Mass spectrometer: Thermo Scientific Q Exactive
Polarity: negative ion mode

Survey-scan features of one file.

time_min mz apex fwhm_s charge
2.54 427.306 1.7e6 9 -
2.54 515.250 1.4e6 6 -
2.54 314.206 1.3e6 5 -
2.54 557.442 1.2e6 5 -
2.54 687.578 1.2e6 2 -
2.54 395.171 1.2e6 9 -
2.54 315.218 1.2e6 5 -
2.54 323.114 1.1e6 10 -
2.54 499.219 1.1e6 7 -
2.54 337.129 1.1e6 11 -
2.54 425.254 1.1e6 10 -
2.54 483.259 1.0e6 8 -
2.54 82.954 1.0e6 10 -
2.54 527.322 9.7e5 7 -
2.54 414.295 9.5e5 6 -
2.54 369.120 9.2e5 10 -
2.55 417.655 1.6e6 4 -
2.55 527.286 1.1e6 9 -
2.55 159.103 1.0e6 5 -
2.55 395.208 9.9e5 9 -
2.55 413.146 9.3e5 2 -
2.55 389.047 1.4e7 1 -
2.55 224.028 3.2e6 17 -
2.55 383.208 2.2e6 8 -
2.55 123.045 2.0e6 11 -
2.55 413.254 1.8e6 12 -
2.55 455.230 1.7e6 9 -
2.55 284.122 1.4e6 8 -
2.55 461.204 1.2e6 16 -
2.55 439.270 1.2e6 8 -
2.55 497.276 1.0e6 6 -
2.55 485.203 9.8e5 13 -
2.55 267.160 9.6e5 6 -
2.55 397.150 9.3e5 13 -
2.56 255.233 6.5e7 6 1
2.56 240.059 1.1e7 17 -
2.56 343.176 5.4e6 12 -
2.56 389.584 4.7e6 7 -
2.56 329.270 3.8e6 6 1
2.56 357.228 3.3e6 8 -
2.56 388.993 3.0e6 10 -
2.56 371.281 2.1e6 5 -
2.56 311.169 1.8e6 7 -
2.56 311.186 1.8e6 9 -
2.56 110.976 1.5e6 9 -
2.56 309.134 1.5e6 12 -
2.56 517.266 1.4e6 11 -
2.56 666.536 1.3e6 4 -
2.56 425.218 1.2e6 12 -
2.56 367.212 1.2e6 7 -
2.56 409.186 1.2e6 5 -
2.56 501.307 1.2e6 6 -
2.56 439.233 1.1e6 7 -
2.56 351.145 1.1e6 7 -
2.56 230.111 1.0e6 9 -
2.56 445.281 9.9e5 4 -
2.56 517.302 9.9e5 12 -
2.56 397.296 9.3e5 5 -
2.56 343.103 8.8e5 13 -
2.56 389.291 1.8e9 8 1
2.56 375.276 9.7e6 8 1
2.56 388.999 4.6e6 6 1
2.56 167.035 3.2e6 5 -
2.56 457.245 2.4e6 12 -
2.56 459.259 2.3e6 9 -
2.56 445.209 2.1e6 8 -
2.56 373.259 2.0e6 6 -
2.56 427.232 1.9e6 8 -
2.56 399.166 1.8e6 16 -
2.56 355.286 1.8e6 5 -
2.56 353.161 1.8e6 14 -
2.56 367.177 1.5e6 9 -
2.56 191.108 1.5e6 8 -
2.56 429.285 1.4e6 9 -
2.56 359.245 1.2e6 14 -
2.56 295.155 1.2e6 10 -
2.56 381.193 1.1e6 10 -
2.56 309.171 1.1e6 9 -
2.56 453.213 1.1e6 8 -
2.56 501.416 1.1e6 6 -
2.56 439.196 9.9e5 5 -
2.56 339.109 8.9e5 9 -
2.56 402.222 8.8e5 11 -
2.57 299.186 1.6e7 6 1
2.57 297.098 4.0e6 7 -
2.57 116.929 3.5e6 8 -
2.57 385.223 2.9e6 8 -
2.57 297.171 2.7e6 10 -
2.57 457.281 2.4e6 7 -
2.57 497.311 1.4e6 7 -
2.57 353.125 1.3e6 9 -
2.57 477.235 1.3e6 12 -
2.57 358.268 1.2e6 3 -
2.57 694.567 1.0e6 5 -
2.57 427.161 9.7e5 12 -
2.57 547.275 9.4e5 12 -
2.57 173.045 2.6e7 6 1
2.57 283.119 7.7e6 8 -
2.57 166.051 5.9e6 6 -
2.57 283.155 4.6e6 10 1
2.57 667.533 4.5e6 5 1
2.57 143.108 3.2e6 6 -
2.57 285.098 2.9e6 18 -
2.57 459.223 2.5e6 14 -
2.57 327.181 2.4e6 16 -
2.57 325.129 2.4e6 12 -
2.57 311.150 2.3e6 14 -
2.57 397.186 2.3e6 9 -
2.57 140.986 2.1e6 9 -
2.57 360.175 2.0e6 12 -
2.57 411.203 1.8e6 11 -
2.57 376.170 1.8e6 8 -
2.57 443.193 1.7e6 14 -
2.57 455.266 1.6e6 7 -
2.57 457.209 1.5e6 14 -
2.57 313.093 1.4e6 10 -
2.57 529.266 1.2e6 12 -
2.57 130.944 1.2e6 10 -
2.57 243.196 1.2e6 4 -
2.57 390.591 1.1e6 5 -
2.57 387.275 1.1e6 9 -
2.57 260.122 9.6e5 37 -
2.57 507.031 8.8e5 9 -
2.58 213.150 4.1e7 5 1
2.58 229.108 7.8e6 10 -
2.58 269.103 4.1e6 13 -
2.58 341.197 3.5e6 11 -
2.58 429.213 3.4e6 12 1
2.58 389.578 3.3e6 8 -
2.58 287.186 3.1e6 6 -
2.58 229.072 3.0e6 12 -
2.58 355.212 2.5e6 11 -
2.58 427.197 2.3e6 11 -
2.58 339.181 2.2e6 9 -
2.58 359.136 2.0e6 14 -
2.58 429.249 1.9e6 15 -
2.58 281.103 1.9e6 12 -
2.58 441.212 1.7e6 11 -
2.58 471.260 1.7e6 12 -
2.58 469.208 1.6e6 5 -
2.58 571.458 1.5e6 5 -
2.58 344.179 1.4e6 9 -
2.58 531.281 1.3e6 12 -
2.58 415.162 1.2e6 16 -
2.58 411.165 1.2e6 11 -
2.58 400.205 1.1e6 9 -
2.58 277.108 1.1e6 6 -
2.58 339.200 9.9e5 7 -
2.58 265.108 8.8e5 6 -
2.58 361.260 4.1e7 7 1
2.58 365.247 2.2e7 7 1
2.58 431.301 7.8e6 5 1
2.58 415.197 5.4e6 11 1
2.58 392.266 5.2e6 7 -
2.58 255.160 4.8e6 8 -
2.58 343.249 4.4e6 6 -
2.58 357.265 4.2e6 6 -
2.58 369.192 3.7e6 8 -
2.58 341.161 3.5e6 12 -
2.58 403.198 3.2e6 13 -
2.58 259.082 3.2e6 42 -
2.58 371.208 3.1e6 16 -
2.58 385.187 2.7e6 16 -
2.58 383.172 2.2e6 13 -
2.58 271.082 2.0e6 22 -
2.58 417.177 1.9e6 14 -
2.58 281.139 1.9e6 11 -
2.58 429.177 1.8e6 14 -
2.58 327.109 1.6e6 16 -
2.58 358.195 1.4e6 7 -
2.58 415.270 1.4e6 9 -
2.58 257.067 1.4e6 11 -
2.58 515.287 1.4e6 7 -
2.58 315.254 1.4e6 8 -
2.58 418.050 1.3e6 2 -
2.58 237.077 1.3e6 11 -
2.58 485.276 1.3e6 12 -
2.58 469.245 1.2e6 11 -
2.58 425.182 1.1e6 11 -
2.58 441.176 1.1e6 15 -
2.58 356.179 9.3e5 5 -
2.58 543.281 9.1e5 10 -
2.59 473.218 1.5e7 5 1
2.59 359.171 1.1e7 9 -
2.59 375.166 7.2e6 12 -
2.59 329.197 4.9e6 7 -
2.59 543.427 3.2e6 5 1
2.59 413.219 2.4e6 14 -
2.59 443.229 2.3e6 13 -
2.59 373.224 1.6e6 17 -
2.59 489.235 1.5e6 14 -
2.59 487.219 1.5e6 15 -
2.59 289.093 1.2e6 36 -
2.59 298.046 1.1e6 7 -
2.59 371.172 5.0e6 13 -
2.59 399.203 3.8e6 12 -
2.59 401.218 3.3e6 13 -
2.59 239.129 2.8e6 7 -
2.59 385.151 2.2e6 13 -
2.59 323.150 1.6e6 12 -
